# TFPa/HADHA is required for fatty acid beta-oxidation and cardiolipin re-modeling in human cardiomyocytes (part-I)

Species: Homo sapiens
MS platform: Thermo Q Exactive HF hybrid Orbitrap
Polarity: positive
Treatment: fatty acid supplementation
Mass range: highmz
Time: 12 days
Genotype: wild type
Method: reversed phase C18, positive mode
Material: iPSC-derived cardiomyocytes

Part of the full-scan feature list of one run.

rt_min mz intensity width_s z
6.05 1609.6446 7.4e4 5 1
6.05 1987.4777 6.8e4 3 1
6.05 1701.1025 6.6e4 4 1
6.05 1283.8603 6.5e4 4 1
6.05 1554.1843 6.2e4 2 -
6.05 1689.1194 6.1e4 5 -
6.05 1656.6673 5.4e4 5 -
6.05 1291.8491 4.8e4 4 1
6.05 1305.8457 4.7e4 4 -
6.05 1245.8507 4.5e4 4 -
6.05 1659.6442 4.4e4 5 -
6.05 1734.0858 4.2e4 5 1
6.05 1953.9871 4.2e4 2 -
6.05 1524.1386 2.1e5 3 1
6.05 1632.2076 1.8e5 2 1
6.05 1618.1765 1.4e5 3 1
6.05 1498.1233 9.0e4 3 1
6.05 1208.3926 8.6e4 3 2
6.05 1989.9742 8.3e4 4 1
6.05 1589.6836 7.8e4 3 -
6.05 1672.1427 7.7e4 4 1
6.05 1632.6565 7.7e4 3 -
6.05 1621.6532 7.6e4 5 2
6.05 1616.6906 7.4e4 3 1
6.05 1248.3605 7.4e4 3 2
6.05 1990.9508 7.3e4 3 1
6.05 1636.6345 6.2e4 3 -
6.05 1728.1006 5.5e4 3 1
6.05 1665.1334 5.4e4 2 1
6.05 1648.6506 5.4e4 3 -
6.05 1278.3431 5.1e4 3 2
6.05 1966.4650 4.9e4 6 2
6.05 1694.1083 4.8e4 4 -
6.05 1992.4474 4.4e4 3 -
6.05 1670.6221 3.8e4 3 -
6.05 1722.0943 3.4e4 3 -
6.05 1242.8429 3.1e4 2 -
6.05 1668.6331 2.9e4 3 -
6.06 1605.6693 8.5e4 3 1
6.06 1981.4350 5.3e4 2 1
6.06 1223.8693 5.3e4 3 2
6.06 1714.1256 5.0e4 2 -
6.06 1662.1493 4.5e4 3 -
6.06 1673.6135 4.4e4 2 1
6.06 1958.9611 3.4e4 2 -
6.07 1597.6514 6.0e4 2 1
6.07 1643.6416 5.6e4 1 -
6.07 1680.1117 5.6e4 6 1
6.07 1995.4422 5.2e4 3 1
6.07 1625.6325 3.6e4 3 -
6.07 1212.3631 2.7e4 2 -
6.07 1632.1882 1.5e5 2 1
6.07 1611.2125 1.3e5 2 -
6.07 1620.1393 9.0e4 2 -
6.07 1655.1716 9.0e4 2 -
6.07 1549.1296 7.4e4 4 1
6.07 1640.1692 6.8e4 2 -
6.07 1633.6485 6.8e4 3 -
6.07 1686.1250 6.1e4 2 1
6.07 1571.1267 6.0e4 3 -
6.07 1993.9269 5.5e4 3 1
6.07 1973.9428 5.1e4 2 -
6.07 1235.3585 5.0e4 2 2
6.07 1634.6319 4.8e4 2 -
6.07 1696.0735 4.7e4 3 1
6.07 1997.9202 4.6e4 2 -
6.07 1645.6341 4.6e4 2 2
6.07 1649.6219 4.5e4 2 -
6.07 1575.1286 4.4e4 2 -
6.07 1976.9267 4.3e4 2 -
6.07 1999.4528 4.1e4 3 -
6.07 1523.1199 4.0e4 3 -
6.07 1671.1376 3.8e4 1 -
6.07 1647.6184 3.7e4 2 -
6.07 1684.1489 3.6e4 2 -
6.07 1210.8576 3.6e4 2 2
6.07 1671.6268 3.4e4 2 1
6.07 1250.3383 3.4e4 2 2
6.07 1580.6495 3.3e4 2 -
6.07 1984.4033 3.1e4 3 2
6.07 1756.0890 3.0e4 2 -
6.07 1265.3314 3.0e4 1 -
6.07 1681.5958 2.8e4 2 2
6.08 1636.1341 2.2e5 4 1
6.08 1610.1132 2.1e5 3 1
6.08 1658.1199 1.4e5 3 1
6.08 1661.1197 7.9e4 3 -
6.08 1635.1042 5.3e4 3 -
6.08 1624.1137 4.7e4 2 1
6.08 1601.6498 4.5e4 2 -
6.08 1349.8328 4.5e4 3 -
6.08 1962.9225 4.3e4 2 -
6.08 1708.0952 4.2e4 2 1
6.08 1221.3486 4.1e4 2 2
6.08 1264.8349 4.0e4 2 -
6.08 1652.0968 4.0e4 3 1
6.08 1306.8373 3.8e4 5 -
6.08 1661.6231 3.4e4 1 -
6.08 1741.0601 3.3e4 1 -
6.08 1964.9221 2.8e4 2 1
6.08 1987.4323 2.8e4 1 -
6.08 1687.6014 2.8e4 1 2
6.08 1951.9196 2.8e4 2 -
6.08 1702.5968 2.6e4 2 -
6.08 1718.0786 4.2e4 3 1
6.08 1704.0798 3.7e4 1 1
6.08 1659.6152 3.5e4 2 2
6.08 1715.0962 3.3e4 2 -
6.08 1759.0583 2.5e4 2 -
6.09 1587.6236 3.9e4 2 1
6.09 1690.0574 3.6e4 2 1
6.09 1624.6222 3.2e4 1 -
6.09 1674.0813 3.0e4 1 1
6.09 1961.9075 2.8e4 2 -
6.09 1599.1053 2.8e4 1 -
6.09 1632.0948 1.5e5 3 1
6.09 1563.1227 1.3e5 2 -
6.09 1613.1253 7.0e4 2 -
6.09 1573.1406 5.8e4 3 -
6.09 1396.8759 4.3e4 3 1
6.09 1979.9087 3.4e4 2 -
6.09 1648.6038 3.3e4 1 -
6.09 1996.9023 3.3e4 1 -
6.09 1991.8981 3.0e4 2 -
6.09 1971.8903 2.7e4 2 1
6.09 1350.8364 2.7e4 3 -
6.09 1957.9107 2.5e4 2 -
6.09 1627.0816 3.9e4 3 -
6.09 1989.9057 3.0e4 1 -
6.09 1584.6295 2.6e4 1 1
6.09 1679.0740 2.5e4 1 -
6.09 1670.0489 2.5e4 3 -
6.10 1584.0947 1.1e5 3 1
6.10 1554.1465 3.8e4 3 -
6.10 1453.1236 3.3e4 4 -
6.10 1706.0353 2.9e4 2 1
6.10 1712.0453 2.8e4 2 -
6.10 1703.1089 2.6e4 1 -
6.10 1988.4033 2.6e4 2 -
6.10 1665.0476 2.5e4 2 -
6.10 1552.1397 7.8e4 3 -
6.10 1530.1551 7.5e4 3 -
6.10 1427.1089 7.4e4 3 1
6.10 1395.8736 5.6e4 3 -
6.10 1587.1276 5.3e4 5 -
6.10 1607.0818 5.1e4 2 1
6.10 1532.1612 3.8e4 4 -
6.10 1969.8998 2.9e4 2 1
6.10 1716.0739 2.8e4 2 -
6.10 1671.0735 2.7e4 1 -
6.10 1981.9013 2.6e4 1 -
6.10 1972.3942 2.5e4 2 -
6.10 1967.8724 2.5e4 1 -
6.11 1574.1463 2.8e4 1 -
6.11 1978.9002 2.6e4 1 -
6.11 1490.1206 2.0e5 3 1
6.11 1516.1394 1.9e5 2 1
6.11 1512.1019 1.8e5 3 1
6.11 1539.1281 1.8e5 3 -
6.11 1560.0998 1.4e5 3 1
6.11 1534.0807 1.4e5 3 -
6.11 1557.0669 1.2e5 3 -
6.11 1209.7333 9.6e4 6 -
6.11 1553.1362 6.6e4 4 -
6.11 1962.8888 3.1e4 1 1
6.11 1211.7407 3.0e4 5 -
6.11 1555.0713 2.7e4 3 -
6.11 1582.0804 1.3e5 3 1
6.11 1576.0563 2.8e4 3 -
6.12 1558.0735 6.3e4 2 1
6.12 1609.1063 3.8e4 4 -
6.12 1556.0643 1.4e5 3 -
6.12 1578.1479 5.6e4 6 1
6.12 1454.1275 3.3e4 3 -
6.12 1641.0405 2.8e4 2 -
6.12 1614.0164 2.5e4 2 1
6.12 1535.0844 1.2e5 3 -
6.12 1257.0083 5.0e4 3 1
6.12 1577.0615 3.2e4 3 -
6.12 1494.0904 2.5e4 4 -
6.13 1210.7366 6.8e4 6 -
6.13 1472.1050 3.9e4 4 1
6.13 1256.0058 6.3e4 3 -
6.13 1566.0063 4.3e4 2 1
6.13 1500.0288 3.4e4 3 1
6.13 1232.7161 2.7e4 4 -
6.13 1478.0466 2.6e4 3 -
6.13 1495.0913 2.8e4 4 -
6.14 1565.0145 4.2e4 3 -
6.15 1586.1354 4.7e4 4 -
6.16 1498.1181 1.2e5 4 1
6.16 1542.0778 6.4e4 3 1
6.16 1598.0291 3.0e4 3 1
6.16 1520.1003 9.1e4 5 1
6.16 1540.0644 8.9e4 2 -
6.16 1308.0836 3.5e4 2 1
6.16 1231.7122 3.1e4 6 -
6.16 1381.8289 6.5e4 3 -
6.16 1475.7663 5.7e4 3 1
6.16 1402.1616 4.5e4 3 1
